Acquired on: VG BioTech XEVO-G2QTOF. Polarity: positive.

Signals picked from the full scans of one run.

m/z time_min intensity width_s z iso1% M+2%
542.734 0.81 7.0e3 2 - - -
266.162 0.81 2.7e3 1 - - -
374.811 0.81 1.3e3 2 - - -
251.032 0.82 1.2e3 2 - - -
231.990 0.82 1.4e3 2 - - -
321.870 0.82 9.4e2 1 - - -
235.914 0.82 1.8e3 1 - - -
349.894 0.83 1.1e3 1 - - -
321.875 0.83 9.4e2 1 - - -
151.952 0.83 4.4e3 1 - - -
319.875 0.83 2.5e3 1 - - -
175.120 0.83 2.4e3 3 - - -
156.078 0.84 1.3e3 3 - - -
104.108 0.84 2.0e4 3 1 8 1
181.963 0.84 1.4e3 2 - - -
208.974 0.84 1.8e3 2 - - -
207.208 0.84 1.1e3 2 1 19 -
133.063 0.84 9.4e2 3 - - -
222.990 0.85 1.8e3 2 - - -
381.081 0.85 5.4e3 4 - - -
382.090 0.85 9.7e2 1 - - -
291.977 0.86 1.2e3 2 - - -
147.078 0.86 2.8e3 3 1 9 -
254.020 0.86 1.4e3 2 - - -
195.978 0.86 1.4e3 2 - - -
104.072 0.87 4.5e3 3 1 9 -
216.064 0.87 1.1e3 3 - - -
87.046 0.87 1.4e3 2 - - -
277.141 0.87 1.1e3 3 - - -
216.067 0.87 8.8e2 1 - - -
130.051 0.87 6.9e3 3 - - -
296.067 0.88 4.5e4 2 1 11 10
236.994 0.88 3.0e3 2 - - -
102.056 0.88 2.3e3 2 1 8 -
277.085 0.88 1.0e3 2 2 38 -
280.094 0.88 2.4e3 2 - - -
553.171 0.88 2.0e3 1 1 21 9
132.066 0.88 1.1e3 2 - - -
120.067 0.88 6.3e3 3 1 8 -
238.565 0.88 1.1e3 2 - - -
